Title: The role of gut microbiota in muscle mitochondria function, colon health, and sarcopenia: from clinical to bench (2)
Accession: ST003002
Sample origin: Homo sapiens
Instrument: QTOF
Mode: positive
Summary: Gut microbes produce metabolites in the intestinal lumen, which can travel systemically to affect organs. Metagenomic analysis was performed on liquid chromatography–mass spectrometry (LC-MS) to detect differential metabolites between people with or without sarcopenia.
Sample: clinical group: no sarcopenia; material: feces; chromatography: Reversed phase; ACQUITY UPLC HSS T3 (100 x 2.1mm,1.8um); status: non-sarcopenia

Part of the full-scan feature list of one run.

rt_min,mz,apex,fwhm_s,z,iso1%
3.52,214.048,4.0e3,3,-,-
3.52,267.120,1.8e3,4,-,-
3.52,170.117,1.0e3,3,-,-
3.52,210.111,9.9e2,2,-,-
3.53,146.060,1.1e4,3,1,9
3.53,230.012,1.8e3,3,-,-
3.53,174.055,1.5e3,3,-,-
3.55,225.111,1.2e3,32,-,-
3.56,227.127,1.2e3,34,-,-
3.63,564.358,5.4e3,2,1,22
3.63,569.313,2.1e3,3,-,-
3.65,167.106,1.4e3,50,-,-
3.67,170.117,1.6e3,5,-,-
3.67,188.127,1.2e3,3,-,-
3.70,211.133,1.1e3,9,-,-
3.70,209.117,1.3e3,28,-,-
3.73,608.384,3.6e3,2,1,18
3.73,613.339,1.2e3,2,-,-
3.83,180.978,1.9e3,53,-,-
3.83,652.409,1.4e3,3,-,-
3.85,256.964,1.9e3,52,-,-
3.88,269.141,1.0e3,4,-,-
3.88,241.143,1.0e3,47,-,-
3.90,235.107,2.5e3,3,-,-
3.90,257.090,1.8e3,3,-,-
3.90,401.207,1.3e3,3,-,-
3.91,223.132,1.3e3,43,-,-
3.91,221.116,1.1e3,33,-,-
3.93,183.101,1.5e3,28,-,-
3.93,237.110,1.2e3,28,-,-
3.94,239.126,1.5e3,37,-,-
3.94,339.189,1.1e3,3,-,-
3.94,281.136,1.0e3,50,-,-
3.95,205.017,1.7e3,3,-,-
3.95,197.117,1.3e3,30,-,-
3.95,181.123,1.6e3,41,-,-
3.95,325.175,1.4e3,2,-,-
3.96,99.044,9.9e2,47,-,-
4.00,202.050,1.5e3,3,-,-
4.05,324.123,1.1e3,3,-,-
4.08,146.060,3.3e4,4,1,7
4.08,130.065,4.1e3,4,1,11
4.08,222.076,1.7e3,3,-,-
4.08,206.081,9.9e2,3,-,-
4.12,243.090,3.3e3,3,1,11
4.19,394.216,1.9e3,4,-,-
4.22,253.180,1.5e3,4,-,-
4.24,253.143,9.7e2,34,-,-
4.26,385.212,3.3e3,3,1,19
4.26,407.193,1.2e3,3,-,-
4.29,218.212,1.8e4,3,1,10
4.29,590.295,1.7e4,3,1,23
4.30,477.245,2.6e3,3,1,19
4.33,267.120,1.1e3,3,-,-
4.35,185.116,1.1e5,7,1,4
4.35,163.133,2.0e4,8,1,8
4.35,89.060,5.7e3,8,-,-
4.35,261.101,3.9e3,6,1,11
4.36,107.070,6.3e3,8,1,5
4.40,262.238,4.1e3,3,1,15
4.41,448.342,5.5e3,3,1,25
4.41,470.264,1.2e3,3,1,23
4.42,281.005,9.2e3,3,1,11
4.44,361.173,1.2e3,3,-,-
4.48,220.127,2.2e3,4,1,18
4.49,237.154,1.8e5,4,1,9
4.49,178.117,4.5e4,4,1,8
4.49,473.299,2.4e4,3,1,21
4.49,259.136,2.4e4,3,1,10
4.49,177.110,2.1e4,4,-,-
4.49,236.147,5.2e3,4,-,-
4.49,176.102,3.7e3,4,-,-
4.49,275.109,2.0e3,4,1,17
4.49,163.093,1.3e3,4,-,-
4.49,495.281,1.1e3,3,-,-
4.49,472.293,1.0e3,2,-,-
4.49,304.121,1.6e3,4,-,-
4.49,282.138,1.3e3,4,-,-
4.51,225.148,2.0e3,3,-,-
4.51,265.141,1.9e3,3,-,-
4.54,604.310,1.2e3,3,1,38
4.60,448.342,9.6e3,3,1,21
4.60,430.331,8.1e3,3,1,24
4.61,151.096,1.2e3,4,-,-
4.62,229.141,1.4e4,4,1,9
4.62,207.159,1.2e4,4,1,8
4.62,459.234,1.3e3,3,-,-
4.69,183.078,2.4e3,3,-,-
4.69,205.060,1.8e3,2,-,-
4.69,574.300,1.7e3,2,1,31
4.69,155.047,1.0e3,2,-,-
4.71,593.332,7.8e3,5,1,30
4.73,595.350,5.2e5,6,1,34
4.73,617.330,5.4e3,4,1,32
4.73,633.296,1.2e3,4,1,40
4.73,591.316,1.8e3,7,1,36
4.78,625.358,6.0e3,4,1,30
4.80,321.181,2.6e3,3,1,18
4.80,343.163,1.3e3,3,-,-
4.93,333.181,1.1e3,3,-,-
